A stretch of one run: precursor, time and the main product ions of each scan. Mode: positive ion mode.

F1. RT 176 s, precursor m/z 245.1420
<107.0854, 109>|<125.0972, 370>|<126.0989, 119>|<141.0959, 86>
<153.0885, 132>|<171.1012, 291>|<172.1058, 169>|<189.1131, 288>
<201.0776, 129>|<204.0945, 96>|<216.1162, 93>|<227.1262, 284>
<238.1014, 103>|<245.1388, 999>

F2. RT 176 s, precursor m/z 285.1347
<107.0868, 31>|<134.0877, 29>|<136.1375, 40>|<161.1394, 29>
<191.1147, 35>|<214.1158, 39>|<229.2175, 32>|<239.1118, 33>
<243.2397, 37>|<244.0683, 31>|<266.0772, 29>|<267.1225, 29>
<283.1139, 155>|<285.1312, 999>

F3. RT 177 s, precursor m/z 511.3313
<108.0208, 56>|<129.1023, 59>|<137.0623, 83>|<164.0726, 59>
<181.0477, 107>|<201.1241, 67>|<217.1286, 69>|<267.1572, 999>
<268.1605, 354>|<269.1687, 61>|<285.1217, 59>|<428.1229, 69>
<455.3067, 59>|<467.1445, 64>

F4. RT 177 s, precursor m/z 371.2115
<106.0810, 86>|<107.0850, 140>|<122.0733, 122>|<133.1003, 999>
<134.1076, 208>|<137.0965, 405>|<149.1039, 97>|<149.1342, 132>
<185.1153, 90>|<191.1438, 444>|<192.1488, 143>|<195.0957, 93>
<209.1530, 569>|<210.1565, 125>

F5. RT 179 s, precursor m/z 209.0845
<103.0527, 186>|<119.0496, 137>|<123.0443, 235>|<134.0375, 152>
<145.0276, 330>|<149.0596, 467>|<153.0570, 148>|<177.0542, 733>
<178.0566, 148>|<181.0858, 152>|<191.0704, 623>|<192.0762, 235>
<194.0601, 148>|<209.0809, 999>

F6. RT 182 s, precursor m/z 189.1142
<97.1011, 251>|<101.0596, 53>|<101.0975, 60>|<107.0871, 181>
<125.0958, 999>|<126.0987, 181>|<135.0800, 174>|<143.1093, 157>
<151.0559, 55>|<153.0903, 162>|<171.1022, 555>|<172.1034, 121>
<173.1068, 92>|<189.1116, 497>

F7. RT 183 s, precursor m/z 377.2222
<97.0999, 87>|<125.0946, 140>|<153.0912, 47>|<171.1022, 999>
<172.1053, 115>|<179.0696, 79>|<185.1140, 41>|<189.1125, 885>
<190.1156, 41>|<375.1898, 45>

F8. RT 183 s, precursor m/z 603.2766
<209.0495, 199>|<227.0600, 294>|<245.0699, 364>|<246.0761, 60>
<263.0800, 121>|<264.0827, 88>|<415.1640, 999>|<416.1658, 215>
<417.1767, 61>|<419.1614, 40>|<433.1735, 68>

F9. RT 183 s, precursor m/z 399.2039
<147.1065, 47>|<163.0694, 47>|<203.0620, 47>|<211.0939, 999>
<211.8672, 47>|<212.0993, 154>|<213.0704, 47>|<239.0867, 73>
<370.1850, 55>|<381.1050, 61>|<383.1636, 140>|<397.1283, 51>
<397.2107, 55>|<397.2871, 49>

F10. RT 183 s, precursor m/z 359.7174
<105.0362, 137>|<149.1268, 91>|<163.0750, 403>|<189.0397, 114>
<196.0858, 91>|<210.1193, 106>|<335.1158, 91>|<340.2069, 350>
<343.1597, 140>|<348.7188, 133>|<349.2201, 140>|<350.2151, 95>
<351.2000, 999>|<351.6993, 232>

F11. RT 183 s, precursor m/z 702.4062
<171.0777, 83>|<185.0780, 95>|<186.0936, 99>|<247.1249, 79>
<257.1061, 83>|<307.1546, 87>|<338.1836, 79>|<379.2327, 83>
<401.1228, 91>|<467.0414, 83>|<533.8513, 87>|<576.9920, 111>
<587.0933, 115>|<702.3973, 999>

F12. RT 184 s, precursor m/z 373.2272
<107.0868, 113>|<109.1027, 219>|<119.0845, 178>|<121.1030, 95>
<133.1010, 134>|<135.1163, 300>|<136.1180, 81>|<175.1476, 141>
<185.1130, 198>|<193.1586, 531>|<194.1617, 131>|<211.1693, 999>
<212.1747, 261>|<340.0837, 69>

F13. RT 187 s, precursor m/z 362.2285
<102.0674, 264>|<105.0330, 308>|<123.0840, 206>|<133.0862, 749>
<155.0972, 624>|<163.0759, 999>|<177.1109, 647>|<221.1373, 551>
<243.1557, 624>|<309.2250, 331>|<325.1962, 242>|<326.2284, 331>
<340.1938, 191>|<345.1643, 198>

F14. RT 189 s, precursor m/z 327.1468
<103.0741, 217>|<113.0580, 217>|<149.1413, 236>|<151.1096, 207>
<155.0749, 198>|<191.0349, 245>|<262.9664, 207>|<267.2708, 283>
<268.2608, 207>|<270.9082, 217>|<285.2807, 886>|<287.2843, 207>
<311.1826, 236>|<325.1978, 999>

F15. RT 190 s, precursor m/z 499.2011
<107.0476, 999>|<155.0699, 604>|<193.0903, 552>|<215.1264, 526>
<254.1339, 526>|<283.0406, 604>|<283.1522, 920>|<337.1061, 920>
<338.1176, 526>|<351.1829, 526>|<355.0871, 631>|<401.1321, 526>
<490.7730, 552>|<497.2541, 684>

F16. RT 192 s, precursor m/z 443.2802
<233.0779, 999>|<234.0847, 187>|<235.0831, 88>|<262.1290, 66>
<263.1310, 63>|<294.1692, 71>|<331.1772, 60>|<388.7383, 63>
<410.2462, 112>|<426.7295, 80>|<434.7533, 123>|<435.2650, 82>
<437.2366, 123>|<437.7476, 85>

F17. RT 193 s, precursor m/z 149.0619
<94.0504, 35>|<105.0339, 661>|<106.0395, 56>|<130.0103, 37>
<131.9735, 47>|<149.0602, 999>

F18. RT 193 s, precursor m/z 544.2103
<125.0586, 114>|<153.0548, 145>|<170.0599, 78>|<181.0490, 999>
<182.0548, 155>|<185.0793, 248>|<199.0621, 218>|<207.0992, 88>
<275.0901, 93>|<325.0939, 104>|<337.1045, 132>|<338.1093, 97>
<339.9299, 60>|<343.1034, 293>

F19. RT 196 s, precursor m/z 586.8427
<184.1055, 108>|<189.1190, 91>|<243.1351, 100>|<245.1037, 100>
<331.1640, 91>|<437.2322, 141>|<575.8333, 344>|<576.3415, 141>
<578.3255, 265>|<578.8296, 216>|<579.3125, 120>|<579.8321, 120>
<584.3595, 133>|<586.8358, 999>

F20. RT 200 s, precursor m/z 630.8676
<133.0827, 90>|<155.0739, 73>|<261.1350, 73>|<465.5297, 73>
<503.2433, 80>|<569.3330, 98>|<619.8641, 245>|<620.3718, 158>
<622.3474, 403>|<622.8502, 128>|<623.3486, 83>|<628.3862, 353>
<628.8765, 220>|<630.8611, 999>

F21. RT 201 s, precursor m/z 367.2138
<129.9734, 65>|<185.1129, 111>|<207.0331, 65>|<211.1759, 89>
<230.0435, 74>|<233.1147, 71>|<252.0905, 68>|<260.0951, 74>
<261.1093, 80>|<271.0389, 71>|<274.1211, 68>|<365.1360, 999>
<365.1924, 142>|<367.2083, 589>

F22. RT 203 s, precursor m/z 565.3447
<104.0547, 197>|<120.0824, 116>|<129.1011, 161>|<132.1060, 134>
<141.0640, 108>|<158.1051, 125>|<214.1521, 108>|<219.1513, 148>
<233.1565, 336>|<260.1074, 170>|<428.1064, 112>|<472.2935, 143>
<481.2810, 179>|<565.3367, 999>

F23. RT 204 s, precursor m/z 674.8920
<133.0866, 118>|<257.1572, 77>|<320.1252, 84>|<379.1786, 74>
<416.5118, 87>|<441.1833, 93>|<522.2701, 105>|<663.7097, 96>
<663.8907, 182>|<666.3634, 87>|<666.8727, 124>|<672.4089, 346>
<672.9128, 226>|<674.8887, 999>

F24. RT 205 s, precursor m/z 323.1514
<167.1402, 65>|<173.0806, 76>|<185.1131, 58>|<191.0294, 83>
<205.0812, 60>|<221.1162, 60>|<231.0916, 60>|<285.0705, 81>
<285.2779, 157>|<289.1792, 76>|<303.0758, 104>|<303.2902, 111>
<321.1285, 65>|<323.1470, 999>

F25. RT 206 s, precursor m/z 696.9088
<114.0644, 104>|<184.0732, 87>|<349.1803, 122>|<525.2867, 101>
<557.9397, 90>|<685.9080, 296>|<686.9044, 101>|<688.3809, 160>
<693.3608, 97>|<694.4212, 432>|<694.4765, 157>|<694.9218, 505>
<695.2164, 94>|<696.9006, 999>

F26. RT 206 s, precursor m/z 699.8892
<177.0898, 144>|<217.1140, 125>|<393.2099, 144>|<481.2514, 144>
<525.2791, 195>|<656.2170, 125>|<688.4094, 237>|<696.7164, 135>
<696.8969, 999>|<697.2570, 144>|<697.4031, 627>|<697.9005, 321>
<697.9554, 135>|<698.3792, 195>

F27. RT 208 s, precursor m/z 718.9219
<113.0622, 127>|<133.1133, 127>|<199.0644, 122>|<343.1037, 212>
<349.1795, 141>|<365.1894, 155>|<472.0644, 141>|<525.2784, 118>
<555.1580, 132>|<710.9108, 236>|<715.4115, 132>|<716.4335, 999>
<716.9343, 589>|<718.9125, 773>

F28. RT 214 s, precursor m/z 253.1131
<93.0562, 96>|<99.1025, 88>|<147.1138, 88>|<153.0207, 297>
<170.0469, 326>|<178.1031, 100>|<185.1105, 92>|<209.1442, 96>
<225.0927, 117>|<237.2229, 293>|<242.0847, 121>|<251.0881, 113>
<251.2046, 100>|<253.1094, 999>

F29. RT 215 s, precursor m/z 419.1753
<115.0527, 210>|<117.0712, 170>|<145.0630, 341>|<161.0620, 144>
<167.0685, 349>|<173.0596, 159>|<187.0763, 147>|<205.0861, 999>
<217.0863, 319>|<235.0950, 440>|<265.1082, 258>|<266.1122, 225>
<330.1079, 134>|<383.1486, 218>

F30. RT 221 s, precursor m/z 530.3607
<131.0706, 512>|<133.0851, 902>|<134.9570, 512>|<144.0719, 658>
<163.1114, 634>|<169.0192, 609>|<177.0501, 512>|<177.1123, 999>
<217.1491, 561>|<235.1553, 634>|<247.0856, 512>|<255.9756, 536>
<299.0579, 512>|<302.0885, 512>

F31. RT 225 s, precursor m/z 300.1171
<109.0647, 161>|<115.0539, 161>|<125.0615, 169>|<125.0993, 177>
<196.9579, 177>|<229.0170, 169>|<257.2455, 453>|<263.1633, 169>
<265.1861, 169>|<271.0798, 231>|<275.2697, 184>|<279.0811, 177>
<298.1551, 231>|<300.1126, 999>

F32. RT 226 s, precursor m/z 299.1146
<120.0000, 240>|<177.1126, 224>|<182.0804, 208>|<194.0723, 320>
<199.0795, 224>|<219.0847, 240>|<223.0751, 240>|<225.0868, 224>
<239.2358, 336>|<251.1081, 232>|<257.2470, 703>|<258.2459, 328>
<279.1396, 759>|<297.1500, 999>

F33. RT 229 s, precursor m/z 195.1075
<104.8845, 85>|<105.0327, 999>|<106.0373, 145>|<123.0462, 126>
<124.0484, 68>|<132.9642, 51>|<135.0794, 48>|<135.1138, 46>
<159.1192, 51>|<165.0596, 58>|<167.0836, 46>|<177.0879, 135>
<193.0240, 46>|<193.1345, 51>

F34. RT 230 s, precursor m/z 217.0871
<105.0324, 75>|<135.1141, 97>|<141.0878, 55>|<155.0693, 51>
<156.0743, 44>|<157.0968, 42>|<158.9587, 42>|<173.0791, 82>
<181.1221, 55>|<197.1197, 44>|<200.0671, 55>|<201.1182, 46>
<207.0419, 44>|<217.0836, 999>

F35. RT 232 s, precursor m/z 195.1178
<97.9875, 58>|<105.0341, 999>|<106.0374, 66>|<107.0838, 60>
<123.0446, 241>|<125.0327, 88>|<133.0974, 58>|<139.0529, 58>
<143.0715, 58>|<161.0815, 63>|<174.0945, 71>|<176.0438, 60>
<177.0917, 200>|<195.1141, 540>

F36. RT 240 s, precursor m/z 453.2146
<113.0652, 340>|<173.0858, 284>|<177.0897, 261>|<206.0389, 261>
<261.1078, 397>|<317.1722, 272>|<358.1582, 295>|<370.1006, 272>
<433.2047, 613>|<434.2087, 522>|<436.4103, 272>|<451.1777, 352>
<451.2631, 999>|<453.2096, 897>

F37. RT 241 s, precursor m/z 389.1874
<111.0461, 197>|<129.0639, 182>|<134.0347, 167>|<143.1070, 167>
<154.0639, 167>|<155.0690, 999>|<156.0732, 318>|<179.0689, 167>
<217.1084, 227>|<241.0636, 212>|<261.1327, 273>|<331.1856, 167>
<345.1529, 265>|<387.2213, 174>

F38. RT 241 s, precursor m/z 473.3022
<111.0775, 46>|<127.0750, 58>|<213.1103, 44>|<223.1330, 51>
<236.0869, 51>|<247.1247, 46>|<261.1088, 44>|<277.1492, 84>
<331.0880, 46>|<352.2194, 56>|<388.1583, 51>|<408.2713, 46>
<427.4730, 51>|<471.1627, 999>

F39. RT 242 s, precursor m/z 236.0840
<105.0335, 38>|<111.0453, 16>|<117.0926, 27>|<119.0046, 17>
<127.0771, 15>|<139.0048, 14>|<145.0195, 19>|<155.0694, 53>
<163.0276, 53>|<163.0750, 144>|<181.0385, 19>|<195.1206, 17>
<214.0839, 29>|<236.0805, 999>

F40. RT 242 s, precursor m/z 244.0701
<110.0698, 81>|<113.0601, 81>|<123.0089, 87>|<132.0145, 77>
<132.9642, 67>|<145.0231, 84>|<155.0800, 77>|<156.9871, 67>
<187.9477, 81>|<189.0463, 91>|<199.0896, 74>|<200.9905, 67>
<204.0234, 84>|<244.0670, 999>

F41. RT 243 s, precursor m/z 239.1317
<105.0335, 196>|<117.0912, 122>|<163.0753, 999>|<164.0780, 89>
<239.1286, 117>

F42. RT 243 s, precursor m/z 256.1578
<105.0330, 260>|<106.0339, 48>|<109.0232, 50>|<117.0026, 52>
<117.0899, 123>|<139.0759, 48>|<139.1486, 50>|<145.1214, 58>
<163.0753, 999>|<164.0788, 199>|<165.0800, 71>|<183.0845, 58>
<239.1280, 87>|<240.1343, 71>

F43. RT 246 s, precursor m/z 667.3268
<155.0703, 301>|<173.0805, 363>|<199.0982, 130>|<217.1078, 500>
<218.1122, 144>|<323.1667, 404>|<389.1806, 161>|<433.2061, 999>
<434.2073, 130>|<477.2289, 116>|<605.2710, 192>|<649.3049, 359>
<650.3104, 188>|<651.3087, 150>

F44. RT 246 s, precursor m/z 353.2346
<115.0368, 57>|<121.0981, 63>|<143.1118, 57>|<155.1047, 52>
<167.1094, 52>|<241.0710, 52>|<257.0423, 57>|<267.1614, 57>
<274.0753, 54>|<289.1069, 60>|<291.0811, 54>|<307.0326, 60>
<351.2122, 158>|<353.2297, 999>

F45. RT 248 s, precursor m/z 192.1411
<91.0534, 154>|<92.0577, 60>|<97.9558, 63>|<105.0354, 131>
<107.9608, 65>|<119.0481, 476>|<120.0520, 78>|<131.0841, 83>
<135.1171, 106>|<142.0695, 83>|<150.9654, 58>|<167.9757, 81>
<173.1355, 60>|<192.1376, 999>

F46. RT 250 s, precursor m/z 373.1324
<107.0868, 70>|<130.0936, 70>|<149.0612, 67>|<153.0199, 99>
<165.0443, 67>|<217.1432, 78>|<266.9794, 67>|<287.1394, 78>
<313.0326, 81>|<314.0817, 78>|<343.0851, 139>|<344.0918, 93>
<348.1975, 96>|<373.1272, 999>

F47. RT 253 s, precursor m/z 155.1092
<96.0876, 67>|<106.9941, 70>|<107.0826, 73>|<109.1016, 999>
<110.1040, 270>|<111.9677, 82>|<112.0897, 67>|<113.0613, 70>
<113.0960, 63>|<113.9667, 63>|<137.0962, 266>|<138.1015, 76>
<143.0618, 86>|<155.1074, 63>

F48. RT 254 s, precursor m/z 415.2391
<95.0498, 243>|<120.0414, 176>|<129.0277, 176>|<171.1030, 176>
<181.0510, 193>|<189.1098, 537>|<190.1088, 235>|<213.1654, 210>
<227.1286, 999>|<234.0659, 176>|<240.0440, 176>|<245.1035, 185>
<283.1376, 185>|<356.1930, 185>

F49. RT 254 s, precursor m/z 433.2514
<107.0855, 72>|<125.0952, 74>|<135.0788, 101>|<171.1033, 94>
<189.1136, 99>|<227.1275, 683>|<228.1315, 135>|<245.1381, 999>
<246.1418, 161>|<247.1436, 65>|<397.2234, 276>|<398.2247, 157>
<415.2317, 509>|<416.2375, 135>

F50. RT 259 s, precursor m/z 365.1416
<183.0709, 385>|<189.0778, 350>|<195.1122, 333>|<201.0468, 350>
<201.0816, 350>|<207.0360, 473>|<237.1024, 631>|<301.0800, 368>
<327.1851, 701>|<328.6649, 350>|<340.0725, 368>|<345.1927, 789>
<348.1880, 385>|<363.2068, 999>

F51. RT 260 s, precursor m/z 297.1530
<107.0503, 999>|<108.0518, 107>|<117.0951, 68>|<131.9734, 68>
<141.1232, 75>|<172.0594, 84>|<191.1063, 68>|<230.1013, 84>
<237.1083, 88>|<237.2278, 68>|<275.0915, 71>|<276.0891, 208>
<277.0984, 81>|<290.1456, 78>

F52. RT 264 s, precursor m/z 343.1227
<105.0326, 93>|<152.9236, 61>|<153.0175, 244>|<153.0859, 66>
<155.1071, 61>|<163.0760, 294>|<175.1479, 61>|<249.1843, 90>
<269.2109, 77>|<283.0709, 61>|<285.0726, 82>|<313.0710, 178>
<324.2253, 69>|<343.1187, 999>

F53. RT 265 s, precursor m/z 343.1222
<105.0321, 96>|<123.0795, 68>|<133.0710, 66>|<149.0952, 76>
<163.0759, 281>|<164.0782, 109>|<193.1619, 63>|<242.0601, 127>
<245.1036, 63>|<285.0709, 76>|<286.0739, 68>|<294.2509, 68>
<313.0757, 86>|<343.1192, 999>

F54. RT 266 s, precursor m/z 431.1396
<119.0524, 54>|<165.0545, 52>|<211.1371, 50>|<279.1375, 56>
<287.0514, 204>|<329.0649, 112>|<343.0463, 96>|<357.0630, 58>
<368.0459, 52>|<386.0786, 62>|<401.0869, 114>|<416.1075, 60>
<429.2571, 98>|<431.1336, 999>

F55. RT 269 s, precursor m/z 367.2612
<105.0678, 73>|<110.9749, 70>|<147.0751, 77>|<169.1174, 77>
<243.0785, 73>|<248.0070, 80>|<281.1475, 73>|<292.2525, 70>
<294.0635, 101>|<349.2000, 73>|<354.9561, 87>|<365.1374, 999>
<365.2267, 105>|<367.2581, 566>

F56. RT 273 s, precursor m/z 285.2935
<106.0857, 217>|<121.1045, 177>|<127.0793, 102>|<135.1162, 106>
<141.9606, 97>|<149.1291, 102>|<151.0532, 93>|<198.0361, 93>
<201.2075, 111>|<240.2315, 999>|<241.2332, 230>|<243.2363, 168>
<265.1728, 97>|<267.1968, 159>

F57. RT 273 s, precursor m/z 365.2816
<126.0529, 81>|<157.1165, 34>|<240.2295, 71>|<241.2312, 70>
<262.2112, 217>|<263.2115, 36>|<286.1731, 36>|<307.2706, 195>
<307.3075, 39>|<321.2843, 43>|<329.1731, 39>|<362.7743, 37>
<363.2099, 65>|<365.2781, 999>

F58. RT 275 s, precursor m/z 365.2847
<110.0721, 687>|<160.0134, 749>|<167.0690, 749>|<173.1227, 781>
<181.0834, 687>|<204.0748, 593>|<223.1314, 874>|<240.2247, 531>
<262.2108, 687>|<307.2756, 999>|<342.1844, 593>|<349.2226, 718>
<363.1785, 812>|<363.2144, 593>

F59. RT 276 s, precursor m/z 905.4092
<116.0713, 92>|<173.0808, 72>|<174.0788, 79>|<217.1991, 69>
<277.9831, 69>|<279.1544, 76>|<473.2107, 79>|<497.9125, 89>
<715.2422, 66>|<758.4003, 79>|<783.8451, 69>|<790.3766, 66>
<794.9105, 69>|<905.3994, 999>

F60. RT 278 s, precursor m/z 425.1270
<103.0580, 250>|<122.0451, 239>|<225.1613, 208>|<239.1364, 229>
<277.0986, 208>|<282.9071, 198>|<341.2398, 208>|<361.1862, 208>
<379.1283, 291>|<389.2600, 229>|<393.2240, 302>|<395.0779, 281>
<410.1001, 999>|<423.2765, 219>

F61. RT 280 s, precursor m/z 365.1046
<120.0328, 118>|<230.0141, 149>|<243.0383, 149>|<243.1034, 130>
<270.1400, 124>|<276.1364, 180>|<285.1521, 155>|<295.1215, 118>
<301.0839, 124>|<337.0622, 149>|<341.1737, 130>|<350.0775, 149>
<350.1928, 118>|<365.1008, 999>

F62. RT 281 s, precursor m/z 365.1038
<93.0678, 916>|<201.1571, 832>|<203.0508, 916>|<251.1480, 958>
<253.1780, 916>|<276.1662, 874>|<301.2013, 999>|<312.1155, 791>
<329.1522, 832>|<331.1889, 707>|<350.0665, 999>|<363.1814, 750>
<363.2355, 583>

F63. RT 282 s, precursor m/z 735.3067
<211.1095, 388>|<301.8499, 388>|<337.0948, 358>|<409.1575, 999>
<498.2890, 373>|<501.1245, 433>|<550.8333, 403>|<557.2256, 388>
<560.2051, 373>|<568.6456, 343>|<575.1116, 418>|<612.7001, 552>
<636.1382, 418>|<733.3985, 448>

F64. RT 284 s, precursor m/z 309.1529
<107.0481, 124>|<133.0650, 175>|<137.0581, 157>|<161.0618, 172>
<162.0663, 260>|<163.0759, 235>|<178.0769, 127>|<185.0960, 172>
<235.0734, 272>|<255.0981, 145>|<267.0984, 157>|<291.1954, 175>
<307.1519, 130>|<309.1494, 999>

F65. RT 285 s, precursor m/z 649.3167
<101.0588, 123>|<111.0445, 251>|<113.0603, 123>|<127.0728, 118>
<146.0949, 138>|<155.0698, 999>|<156.0729, 277>|<157.0819, 113>
<173.0830, 225>|<217.1069, 241>|<479.1972, 118>|<550.1963, 128>
<605.2761, 220>|<606.2737, 123>

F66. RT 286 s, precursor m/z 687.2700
<159.0992, 52>|<273.0691, 55>|<302.9876, 48>|<303.1988, 50>
<321.0150, 50>|<359.0847, 50>|<363.2673, 48>|<388.7227, 64>
<393.0583, 52>|<427.2390, 57>|<531.2087, 50>|<595.7867, 74>
<645.6866, 59>|<687.2620, 999>

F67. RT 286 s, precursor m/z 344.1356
<113.0590, 36>|<145.0167, 49>|<155.0704, 90>|<163.0752, 167>
<181.0630, 49>|<240.2340, 46>|<251.0806, 127>|<252.0891, 37>
<255.0553, 50>|<260.1052, 42>|<291.0728, 60>|<307.1862, 34>
<338.1376, 33>|<344.1309, 999>

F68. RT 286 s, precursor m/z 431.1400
<130.0756, 96>|<239.1335, 121>|<287.0553, 389>|<289.0632, 96>
<315.0482, 282>|<327.0548, 107>|<329.0643, 178>|<343.0421, 136>
<345.0689, 107>|<353.0246, 114>|<386.0631, 185>|<401.0886, 150>
<416.1122, 139>|<431.1355, 999>

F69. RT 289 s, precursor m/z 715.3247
<125.0971, 90>|<128.0653, 80>|<234.1422, 76>|<237.1208, 101>
<281.1375, 83>|<283.1524, 87>|<288.2910, 217>|<403.1000, 101>
<433.1568, 300>|<455.1294, 94>|<571.5179, 116>|<685.3857, 87>
<713.3077, 94>|<715.3168, 999>

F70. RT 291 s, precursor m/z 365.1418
<165.0980, 79>|<197.1171, 96>|<217.1140, 88>|<227.2176, 75>
<243.1003, 79>|<251.0565, 88>|<304.1316, 125>|<341.1849, 75>
<363.1720, 54>|<365.1365, 999>

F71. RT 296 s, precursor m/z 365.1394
<105.0743, 83>|<122.0628, 83>|<135.0796, 79>|<165.1237, 95>
<185.1133, 91>|<252.1542, 87>|<264.9178, 91>|<275.1925, 79>
<302.1407, 95>|<312.9029, 83>|<327.1535, 79>|<348.2562, 99>
<363.1444, 91>|<365.1369, 999>

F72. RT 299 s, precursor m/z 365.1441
<147.0578, 296>|<151.0902, 310>|<153.0885, 352>|<172.0779, 338>
<243.1044, 296>|<248.1199, 281>|<292.2120, 324>|<305.1511, 338>
<310.1656, 296>|<322.2703, 281>|<340.1720, 352>|<348.2560, 999>
<356.6965, 366>|<363.1788, 507>

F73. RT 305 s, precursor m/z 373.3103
<153.0859, 50>|<167.1248, 48>|<184.0840, 52>|<187.1324, 70>
<209.1183, 63>|<254.2483, 999>|<255.2482, 185>|<313.2227, 44>
<327.2962, 50>|<329.9135, 54>|<334.8938, 48>|<370.2822, 65>
<371.3028, 48>|<373.3047, 327>

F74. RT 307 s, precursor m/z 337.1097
<121.0280, 999>|<124.9925, 513>|<176.0330, 540>|<257.2399, 648>
<283.1410, 513>|<291.1828, 621>|<295.1212, 513>|<329.0508, 513>
<330.1950, 702>|<335.1811, 864>

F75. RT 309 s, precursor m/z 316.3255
<105.0320, 156>|<106.0850, 177>|<135.0839, 136>|<139.1136, 136>
<149.0600, 999>|<150.0614, 245>|<171.0932, 170>|<195.1122, 143>
<216.0517, 170>|<232.1565, 184>|<242.2019, 143>|<275.1095, 163>
<283.2814, 143>|<300.2861, 353>

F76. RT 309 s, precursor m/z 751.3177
<119.0883, 93>|<259.1725, 52>|<283.1911, 71>|<293.1979, 59>
<315.2488, 66>|<337.0972, 57>|<337.2320, 111>|<371.2297, 57>
<409.1795, 54>|<433.2469, 69>|<437.1931, 999>|<438.1966, 357>
<439.1922, 103>|<749.4517, 54>

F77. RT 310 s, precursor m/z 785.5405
<268.2637, 999>|<269.2664, 196>|<371.3267, 760>|<372.3293, 207>

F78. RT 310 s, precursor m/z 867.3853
<437.1915, 54>|<453.1674, 999>|<454.1705, 410>|<455.1696, 118>
<456.1689, 75>

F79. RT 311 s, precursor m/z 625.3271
<125.1006, 48>|<211.0981, 48>|<224.0319, 48>|<281.1708, 55>
<335.1740, 51>|<337.1035, 76>|<398.2236, 94>|<416.2374, 53>
<418.7219, 57>|<423.1189, 53>|<434.2618, 64>|<533.7272, 60>
<569.3307, 87>|<625.3198, 999>

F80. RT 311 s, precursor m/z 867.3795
<131.0819, 73>|<181.0886, 70>|<259.0352, 82>|<344.0808, 64>
<380.1702, 64>|<453.1671, 999>|<454.1718, 324>|<455.1771, 70>
<456.1620, 106>|<631.6685, 79>|<637.2322, 64>|<638.3518, 70>
<678.3510, 73>|<752.0692, 67>

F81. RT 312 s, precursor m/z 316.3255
<105.0342, 175>|<127.0728, 208>|<149.0607, 999>|<150.0629, 183>
<151.0388, 166>|<154.0937, 175>|<178.0515, 183>|<219.0253, 200>
<239.0547, 225>|<243.2119, 175>|<263.2398, 191>|<268.1504, 183>
<295.1385, 200>|<306.1381, 191>

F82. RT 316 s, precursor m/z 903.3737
<211.0661, 79>|<289.0391, 87>|<427.2550, 87>|<490.1124, 83>
<516.0046, 103>|<605.3062, 91>|<725.3256, 99>|<763.3401, 83>
<764.2852, 99>|<812.2278, 87>|<829.6357, 95>|<835.5732, 103>
<887.4059, 118>|<903.3624, 999>

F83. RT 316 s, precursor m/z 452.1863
<130.0936, 86>|<137.0948, 82>|<155.0696, 350>|<156.0734, 122>
<183.1382, 89>|<217.1067, 79>|<251.0811, 379>|<252.0821, 119>
<261.1344, 155>|<273.0660, 86>|<361.1274, 99>|<442.2149, 82>
<444.6958, 86>|<452.1823, 999>

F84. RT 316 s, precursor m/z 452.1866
<155.0684, 269>|<181.0564, 102>|<194.0750, 105>|<220.1431, 94>
<251.0834, 440>|<273.0701, 124>|<274.0695, 87>|<291.0667, 80>
<301.0697, 80>|<369.1589, 87>|<370.8927, 91>|<417.1689, 94>
<435.2730, 80>|<452.1816, 999>

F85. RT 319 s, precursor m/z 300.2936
<97.0641, 98>|<112.1213, 124>|<125.0948, 90>|<175.0241, 85>
<209.1153, 85>|<211.1991, 85>|<227.0864, 98>|<252.2687, 102>
<257.2430, 171>|<264.0928, 94>|<282.2773, 999>|<283.2818, 188>
<284.2800, 107>|<291.1047, 98>

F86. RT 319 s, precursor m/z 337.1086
<159.9629, 50>|<225.1133, 53>|<255.0253, 48>|<305.1715, 48>
<317.2040, 53>|<335.2168, 244>|<337.1055, 999>

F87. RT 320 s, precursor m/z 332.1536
<105.0341, 302>|<106.0351, 52>|<149.0600, 999>|<150.0632, 141>

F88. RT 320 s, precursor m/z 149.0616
<105.0346, 562>|<106.0357, 79>|<107.0867, 29>|<113.0559, 32>
<122.0340, 29>|<133.0169, 32>|<149.0598, 999>

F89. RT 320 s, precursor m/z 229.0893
<97.9677, 91>|<105.0331, 78>|<107.0867, 62>|<108.0197, 120>
<114.9792, 68>|<128.9487, 68>|<140.0527, 55>|<145.9343, 72>
<151.0389, 426>|<152.0431, 75>|<163.9407, 55>|<172.1089, 65>
<229.0875, 999>

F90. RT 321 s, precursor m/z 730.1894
<105.0341, 335>|<149.0596, 246>|<160.9955, 104>|<179.0043, 80>
<197.0133, 267>|<215.0239, 148>|<337.1050, 113>|<371.0957, 80>
<416.0659, 854>|<417.0681, 125>|<434.0733, 999>|<435.0797, 243>
<450.1057, 83>|<562.2303, 80>

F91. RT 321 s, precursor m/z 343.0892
<105.0329, 859>|<121.0989, 175>|<149.0604, 999>|<150.0636, 222>
<163.0746, 590>|<164.0789, 193>|<181.0146, 193>|<212.9855, 152>
<220.9881, 240>|<265.0113, 327>|<267.0211, 228>|<283.0261, 263>
<309.2136, 193>|<325.2039, 380>

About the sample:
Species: Homo sapiens
Mass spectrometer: maXis
Study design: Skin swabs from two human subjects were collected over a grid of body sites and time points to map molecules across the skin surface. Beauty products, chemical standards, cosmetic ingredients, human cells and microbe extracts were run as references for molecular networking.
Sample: material: skin swab
Project: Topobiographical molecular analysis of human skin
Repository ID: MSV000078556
